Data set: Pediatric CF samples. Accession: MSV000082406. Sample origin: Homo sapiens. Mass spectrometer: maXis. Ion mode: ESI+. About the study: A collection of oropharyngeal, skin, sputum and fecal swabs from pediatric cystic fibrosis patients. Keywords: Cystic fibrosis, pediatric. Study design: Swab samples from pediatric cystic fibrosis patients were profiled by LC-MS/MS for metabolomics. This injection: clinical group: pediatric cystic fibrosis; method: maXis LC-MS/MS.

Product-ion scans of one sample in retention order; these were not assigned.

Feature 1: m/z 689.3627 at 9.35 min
mass/charge | rel_int
--- | ---
689.3621 | 100
687.4922 | 46
687.4204 | 13
686.4699 | 8
686.1208 | 9
511.4407 | 8
497.2638 | 40
480.2690 | 15
479.2585 | 36
423.3608 | 10
395.2071 | 12
375.2916 | 17
367.1884 | 10
337.1025 | 32
305.2392 | 7
295.1550 | 8
271.0832 | 10
249.1119 | 7
242.2132 | 7
233.0886 | 10
217.0381 | 9
215.0136 | 9
198.0100 | 9
197.0102 | 13
187.0241 | 17
169.0138 | 10
133.0883 | 10
108.0785 | 8

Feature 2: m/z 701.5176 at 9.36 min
mass/charge | rel_int
--- | ---
701.5162 | 100
699.4835 | 24
699.3977 | 12
697.5239 | 7
682.5507 | 10
679.4629 | 6
674.5058 | 8
641.4379 | 7
611.3370 | 7
563.3771 | 17
558.4186 | 7
543.4376 | 7
542.4413 | 25
541.4665 | 33
540.4601 | 42
503.3216 | 7
377.3282 | 7
339.2978 | 8
327.1994 | 7
252.1909 | 11
233.1735 | 26
215.1660 | 8
184.0732 | 78
175.1327 | 17
157.0874 | 7
139.1106 | 9
133.0832 | 8
117.0904 | 8

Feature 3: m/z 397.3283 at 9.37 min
mass/charge | rel_int
--- | ---
397.3251 | 100
355.2001 | 4
347.3304 | 6
341.2971 | 6
321.1186 | 7
298.1916 | 5
263.2709 | 5
213.1646 | 6
208.1267 | 8
199.1488 | 7
198.1422 | 6
187.1090 | 6
187.0371 | 5
185.1302 | 6
161.1313 | 8
159.1144 | 5
155.0758 | 8
147.1172 | 5
144.1021 | 4
123.1106 | 9
119.0882 | 6
117.0738 | 7
105.0675 | 7

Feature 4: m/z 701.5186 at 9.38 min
mass/charge | rel_int
--- | ---
701.5159 | 100
699.4913 | 16
698.5614 | 9
698.4592 | 7
665.4558 | 6
542.4531 | 12
541.4626 | 23
540.4625 | 52
525.8572 | 7
522.4448 | 6
500.3944 | 6
467.3047 | 7
460.3231 | 9
455.2994 | 6
449.1786 | 7
421.1822 | 6
377.3311 | 12
364.2628 | 14
339.2882 | 9
337.0995 | 8
291.2283 | 7
233.1712 | 10
185.0775 | 9
184.0718 | 56
183.2142 | 6
177.1099 | 6
166.0968 | 6
133.0876 | 6

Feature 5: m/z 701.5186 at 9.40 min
mass/charge | rel_int
--- | ---
701.5132 | 100
699.5027 | 32
698.5172 | 10
585.4135 | 11
563.3980 | 10
541.4557 | 10
540.4604 | 33
540.4129 | 10
529.3736 | 10
524.5278 | 8
522.4518 | 12
505.3492 | 15
460.3174 | 19
459.3273 | 18
447.2903 | 15
425.1469 | 8
365.1260 | 9
349.1811 | 8
349.0544 | 8
321.0632 | 16
307.1531 | 9
283.1743 | 9
267.1513 | 8
233.1810 | 8
213.1276 | 8
184.0736 | 90
133.0889 | 13
119.0886 | 8

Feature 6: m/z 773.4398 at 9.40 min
mass/charge | rel_int
--- | ---
771.5392 | 9
771.4847 | 4
770.5679 | 2
769.5590 | 4
610.5029 | 4
592.4824 | 2
586.4353 | 3
495.1439 | 3
483.3341 | 2
477.3397 | 7
461.3713 | 2
461.3310 | 8
460.3294 | 20
459.3230 | 100
383.0258 | 3
365.0147 | 4
339.1210 | 3
338.1098 | 6
337.2344 | 2
337.1042 | 24
337.0210 | 3
335.1613 | 2
292.2312 | 2
184.0715 | 3

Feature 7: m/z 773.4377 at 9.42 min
mass/charge | rel_int
--- | ---
771.5625 | 5
770.5394 | 4
769.5140 | 5
623.4526 | 3
499.3171 | 2
463.3385 | 3
461.3247 | 5
460.3260 | 48
459.3225 | 100
458.3216 | 3
457.3123 | 4
439.0834 | 3
385.2749 | 3
365.1334 | 4
339.0353 | 5
338.1007 | 4
337.1017 | 25
337.0188 | 4
334.2445 | 2
303.2105 | 4
294.1428 | 3
293.0344 | 3
279.2375 | 4
197.1335 | 3
184.0707 | 9
149.0598 | 3
147.1126 | 3
89.0601 | 3

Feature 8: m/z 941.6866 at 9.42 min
mass/charge | rel_int
--- | ---
939.6143 | 3
938.6744 | 3
509.4314 | 2
508.3687 | 2
507.3597 | 24
506.3526 | 33
505.3478 | 100
503.4108 | 2
483.3459 | 3
461.3356 | 2
460.3261 | 15
459.3230 | 38
459.2462 | 3
443.3464 | 3
440.3386 | 2
437.3382 | 4
415.2593 | 3
353.1982 | 2
283.2619 | 10
271.2577 | 2
265.1602 | 3
248.1753 | 2
183.2105 | 2
175.0992 | 2
89.0545 | 2
87.0482 | 2

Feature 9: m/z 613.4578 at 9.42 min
mass/charge | rel_int
--- | ---
613.4642 | 100
611.4464 | 19
595.4009 | 4
548.3931 | 4
457.3235 | 6
452.7766 | 4
426.3529 | 14
425.3420 | 31
321.2812 | 4
286.1895 | 4
283.1867 | 6
279.2324 | 5
277.2223 | 4
265.1679 | 7
261.1289 | 40
259.1142 | 4
233.0802 | 4
227.1258 | 5
217.1046 | 5
205.2014 | 4
183.1425 | 6
177.1631 | 4
177.1128 | 4
175.1156 | 4
155.1400 | 4
153.0907 | 4
148.0536 | 4
141.0912 | 4

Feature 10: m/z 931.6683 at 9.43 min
mass/charge | rel_int
--- | ---
931.6686 | 100
929.6508 | 21
928.6100 | 7
591.4254 | 5
587.5502 | 5
533.4014 | 6
519.3488 | 5
507.3621 | 13
506.3498 | 12
505.3497 | 44
500.3911 | 6
499.3202 | 5
493.3547 | 11
462.3285 | 7
460.3235 | 12
459.3187 | 16
449.2510 | 6
433.3862 | 6
322.2531 | 8
321.2376 | 12
216.0712 | 7
183.1411 | 6
178.1113 | 5
177.1100 | 12
171.1362 | 6
166.1249 | 7
133.0839 | 5
110.1057 | 5

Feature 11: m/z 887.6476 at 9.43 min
mass/charge | rel_int
--- | ---
887.6364 | 100
885.6943 | 10
885.6266 | 32
885.5819 | 12
884.5893 | 9
883.6230 | 12
857.5833 | 8
708.5476 | 8
643.4686 | 9
585.3983 | 8
463.3557 | 11
460.3704 | 8
460.3268 | 21
459.3236 | 84
449.3190 | 30
441.3681 | 11
437.3363 | 33
427.3622 | 8
343.2569 | 9
321.2417 | 15
310.2224 | 8
280.2274 | 8
183.2074 | 13
178.1161 | 8
177.1116 | 8
149.0932 | 8
133.0839 | 16
89.0614 | 12

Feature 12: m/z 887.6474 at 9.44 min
mass/charge | rel_int
--- | ---
887.6409 | 100
885.6166 | 23
884.5940 | 7
883.6100 | 7
505.3554 | 22
475.2931 | 6
468.3682 | 8
460.3217 | 16
459.3190 | 36
451.3410 | 8
451.3055 | 5
450.3195 | 9
450.2819 | 5
449.3243 | 26
447.3505 | 8
445.3618 | 8
443.3800 | 9
442.3772 | 10
441.3660 | 21
439.3472 | 6
437.3315 | 10
435.3909 | 6
289.2544 | 5
289.2169 | 6
211.1713 | 7
177.1135 | 10
175.1355 | 6
161.1161 | 5

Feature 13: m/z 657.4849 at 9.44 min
mass/charge | rel_int
--- | ---
657.4877 | 100
655.4718 | 15
655.4274 | 7
654.4293 | 5
640.4386 | 5
586.3989 | 9
469.3440 | 5
413.2998 | 5
401.2330 | 8
384.2218 | 5
383.1906 | 7
333.1901 | 5
333.1578 | 5
313.2655 | 6
312.2964 | 8
307.2586 | 6
305.1512 | 14
258.2162 | 6
249.0684 | 5
227.1275 | 12
213.1084 | 18
209.2012 | 5
199.1187 | 5
133.0831 | 9
123.0824 | 5
121.1031 | 6
111.1136 | 5
85.1004 | 10

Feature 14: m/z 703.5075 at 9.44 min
mass/charge | rel_int
--- | ---
703.5002 | 96
701.5171 | 100
700.5264 | 10
686.5233 | 7
679.4567 | 12
666.4637 | 8
585.4048 | 12
553.2614 | 8
540.4556 | 20
483.3650 | 10
481.2011 | 7
479.1918 | 8
459.3302 | 9
425.1413 | 9
424.1308 | 16
423.1278 | 46
377.3247 | 15
377.1207 | 8
367.0651 | 15
364.2523 | 8
339.2904 | 10
321.0586 | 12
309.2304 | 8
291.1923 | 8
233.1746 | 12
192.1575 | 7
184.0721 | 54
175.1319 | 21

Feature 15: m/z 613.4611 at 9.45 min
mass/charge | rel_int
--- | ---
613.4636 | 100
611.4393 | 21
562.5439 | 5
555.4363 | 5
432.2289 | 6
425.3364 | 23
405.3030 | 5
381.3571 | 5
323.1849 | 5
321.1835 | 6
309.2752 | 7
309.2046 | 5
289.2414 | 5
262.1300 | 6
261.1294 | 46
239.2344 | 6
223.0859 | 5
215.1199 | 6
192.1095 | 5
186.0714 | 5
165.0909 | 6
155.1926 | 5
143.1413 | 5
137.1309 | 12
133.0851 | 5
125.0482 | 5
109.1009 | 5
89.0610 | 5

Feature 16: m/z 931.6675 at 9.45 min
mass/charge | rel_int
--- | ---
931.6712 | 100
929.6558 | 23
927.6985 | 8
555.4309 | 5
533.3904 | 11
507.3577 | 7
506.3552 | 13
505.3486 | 67
504.3485 | 7
501.2692 | 7
496.4395 | 8
491.3559 | 10
489.2990 | 7
478.4304 | 6
465.3498 | 8
461.3342 | 6
460.3314 | 10
459.3202 | 6
451.3437 | 9
449.3218 | 11
391.2601 | 6
372.2255 | 5
363.2450 | 6
347.1515 | 5
341.2697 | 8
321.2491 | 12
315.2555 | 6
227.2299 | 5

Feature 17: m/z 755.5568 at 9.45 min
mass/charge | rel_int
--- | ---
755.5629 | 100
753.5157 | 25
578.5110 | 9
577.5046 | 7
576.4946 | 11
542.4908 | 6
505.3328 | 8
447.2906 | 7
444.3421 | 10
441.3732 | 6
365.2402 | 7
364.3220 | 6
337.1125 | 6
281.1384 | 6
276.2309 | 16
261.2340 | 10
260.2369 | 13
227.2020 | 8
227.1704 | 5
184.0680 | 23
177.1117 | 8
175.1327 | 9
158.1285 | 6
143.1048 | 8
133.0890 | 7
127.1120 | 6
117.0903 | 11
99.1120 | 8

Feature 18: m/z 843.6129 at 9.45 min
mass/charge | rel_int
--- | ---
843.6170 | 100
841.6629 | 5
841.5950 | 24
841.5133 | 7
840.6356 | 7
840.5942 | 6
839.6506 | 5
839.5696 | 5
563.2681 | 4
554.8730 | 5
505.3477 | 25
449.2747 | 5
445.2304 | 8
421.1287 | 5
365.1432 | 5
327.2018 | 6
325.2506 | 5
322.2491 | 10
321.2503 | 6
291.2313 | 5
255.1630 | 5
245.2359 | 5
199.1318 | 4
183.2130 | 5
167.1407 | 4
148.0829 | 5
133.0839 | 8
112.1223 | 5

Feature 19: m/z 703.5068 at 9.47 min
mass/charge | rel_int
--- | ---
703.5026 | 53
701.8724 | 7
701.5128 | 100
701.4210 | 10
700.4852 | 7
679.4592 | 8
622.4301 | 8
585.3937 | 8
509.3832 | 7
505.3394 | 7
503.3150 | 6
425.1475 | 9
423.1177 | 11
377.3215 | 8
365.1382 | 13
340.2840 | 7
337.1032 | 11
321.0587 | 9
261.1068 | 7
255.1518 | 9
233.1730 | 10
231.0630 | 7
195.1238 | 7
186.1222 | 11
184.0721 | 34
175.1354 | 9
159.1382 | 9
117.0920 | 14

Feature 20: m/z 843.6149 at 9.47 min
mass/charge | rel_int
--- | ---
843.6186 | 100
841.6780 | 6
841.5990 | 26
840.5786 | 6
839.6682 | 6
782.5979 | 5
505.3512 | 6
487.3539 | 5
441.3756 | 4
415.2782 | 4
405.3353 | 8
399.2227 | 4
322.2508 | 5
321.2519 | 5
303.1981 | 4
283.2655 | 6
275.2298 | 5
225.1772 | 4
217.1954 | 5
179.1399 | 4
177.1152 | 8
176.1136 | 4
167.1419 | 5
166.0943 | 4
133.0901 | 8
121.1024 | 7
117.0900 | 5
109.0666 | 5

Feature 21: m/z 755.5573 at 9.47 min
mass/charge | rel_int
--- | ---
755.5621 | 100
753.5411 | 17
753.4658 | 7
752.5262 | 8
751.5151 | 11
719.4676 | 6
577.4926 | 8
576.4970 | 7
564.3990 | 6
560.5082 | 7
542.4899 | 7
461.4159 | 6
457.3061 | 6
441.3712 | 8
367.2621 | 7
364.3212 | 7
361.2705 | 6
338.1022 | 6
337.1053 | 7
322.9992 | 10
300.2919 | 5
233.1737 | 8
184.0700 | 20
177.1301 | 6
173.1147 | 6
117.0907 | 18
115.0787 | 6
95.0914 | 6

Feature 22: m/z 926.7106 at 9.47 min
mass/charge | rel_int
--- | ---
926.7167 | 31
924.6870 | 23
924.5120 | 12
924.0134 | 15
923.7738 | 12
923.7059 | 16
923.0186 | 100
922.6332 | 12
922.0046 | 44
553.4403 | 12
505.3492 | 25
495.4327 | 18
485.3523 | 16
477.4348 | 13
442.3770 | 15
427.3008 | 17
415.2543 | 13
337.2365 | 18
322.2424 | 20
321.2440 | 72
310.2801 | 11
309.1891 | 14
265.1679 | 11
238.1829 | 11
225.1502 | 13
221.1418 | 19
131.0683 | 13
95.0842 | 11

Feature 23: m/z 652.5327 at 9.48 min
mass/charge | rel_int
--- | ---
650.4418 | 13
649.4997 | 4
649.4308 | 10
637.4858 | 4
635.4667 | 4
607.3894 | 4
586.4114 | 9
585.4156 | 12
521.2218 | 4
399.3248 | 4
380.3551 | 14
379.3531 | 15
369.2253 | 4
338.1067 | 17
337.1022 | 39
312.2953 | 12
311.2947 | 100
311.2434 | 5
295.2267 | 4
273.1416 | 4
242.2226 | 4
242.1833 | 5
234.1469 | 4
197.1535 | 11
177.1140 | 4
135.0786 | 4
133.0829 | 10
113.0584 | 4

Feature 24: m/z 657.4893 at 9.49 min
mass/charge | rel_int
--- | ---
657.4873 | 100
655.4724 | 14
586.4171 | 4
580.4485 | 4
365.1595 | 4
365.1215 | 4
325.2352 | 4
313.2726 | 5
312.2932 | 27
311.2917 | 72
311.0969 | 4
306.1513 | 5
305.1563 | 24
293.2070 | 5
291.2038 | 4
277.2113 | 5
277.1360 | 4
267.1347 | 4
236.1471 | 4
211.1212 | 6
187.1330 | 5
177.1100 | 4
157.0524 | 4
139.1500 | 4
133.0881 | 5
129.0674 | 4
125.0921 | 5
101.0583 | 4

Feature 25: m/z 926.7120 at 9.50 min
mass/charge | rel_int
--- | ---
926.7155 | 23
924.6839 | 21
923.7566 | 10
923.0085 | 76
922.0063 | 29
873.6581 | 16
505.3469 | 15
485.3407 | 19
465.3736 | 13
463.3342 | 10
415.2475 | 8
377.3317 | 14
371.2346 | 10
365.2686 | 13
333.2128 | 9
322.2457 | 16
321.2393 | 100
319.2260 | 9
309.2791 | 10
303.2325 | 9
293.2472 | 11
271.2620 | 11
229.1511 | 11
209.1166 | 13
183.2128 | 9
177.1113 | 13
133.0855 | 24
83.0518 | 10

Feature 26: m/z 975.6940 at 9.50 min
mass/charge | rel_int
--- | ---
975.6938 | 100
973.6597 | 24
972.7606 | 14
972.6664 | 11
971.6625 | 6
710.4532 | 6
703.9969 | 8
540.3664 | 7
531.3470 | 8
520.3456 | 7
509.4326 | 9
508.3682 | 8
505.3460 | 10
493.3456 | 8
488.4120 | 6
479.3579 | 6
463.3296 | 6
461.3298 | 7
366.2610 | 6
343.2271 | 7
331.1867 | 6
322.2484 | 8
321.2474 | 16
227.1245 | 8
177.1079 | 8
146.1155 | 8
134.0916 | 7
120.0909 | 8

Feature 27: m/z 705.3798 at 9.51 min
mass/charge | rel_int
--- | ---
705.3804 | 100
703.5157 | 23
703.4688 | 12
702.5272 | 21
702.4855 | 10
701.5136 | 15
679.4691 | 5
677.4418 | 4
649.3217 | 7
563.3693 | 7
505.3377 | 6
476.2340 | 12
447.2078 | 5
409.2665 | 8
389.2471 | 9
379.1391 | 4
375.1766 | 4
371.2441 | 5
365.1329 | 11
361.1600 | 10
337.0990 | 8
331.2056 | 5
322.0604 | 5
291.1944 | 9
251.0995 | 5
215.1693 | 4
184.0718 | 27
133.0847 | 6

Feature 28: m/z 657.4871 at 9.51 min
mass/charge | rel_int
--- | ---
657.4869 | 100
655.4473 | 11
617.4714 | 5
439.3682 | 6
421.2690 | 6
393.2078 | 6
385.2095 | 7
383.2022 | 6
313.2857 | 7
312.2973 | 27
311.2957 | 41
306.1409 | 6
305.1546 | 29
279.0582 | 5
278.2187 | 5
271.2305 | 5
235.1290 | 6
227.1179 | 6
215.1301 | 5
203.1758 | 7
199.1323 | 6
196.1060 | 5
153.1265 | 5
151.1087 | 5
151.0882 | 5
149.1342 | 5
147.1196 | 7
133.0803 | 5

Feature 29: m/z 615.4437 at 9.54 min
mass/charge | rel_int
--- | ---
615.4416 | 100
613.4633 | 97
612.4459 | 5
427.3423 | 9
426.3422 | 13
425.3421 | 10
374.2631 | 6
333.2042 | 6
319.2204 | 5
317.1696 | 8
310.2773 | 7
309.2935 | 6
295.2228 | 7
263.1297 | 5
262.1307 | 8
261.1286 | 50
261.0829 | 5
247.1714 | 5
207.1363 | 6
187.0936 | 6
177.1276 | 5
175.0325 | 5
173.0956 | 5
163.1459 | 4
147.1214 | 5
127.1195 | 5
125.0963 | 5
119.0866 | 5

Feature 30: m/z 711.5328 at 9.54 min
mass/charge | rel_int
--- | ---
711.5327 | 100
709.5223 | 24
709.3967 | 8
708.5244 | 10
708.4032 | 23
653.3071 | 6
505.4111 | 6
467.3634 | 6
465.2851 | 6
413.2860 | 6
397.2715 | 10
366.1428 | 9
337.1071 | 6
295.2309 | 7
241.1770 | 6
229.1488 | 6
221.1382 | 10
195.1208 | 9
193.0891 | 6
185.1546 | 12
179.1810 | 6
175.1514 | 11
168.1106 | 9
147.0739 | 6
143.1072 | 8
135.0741 | 5
133.0818 | 6
125.0944 | 10
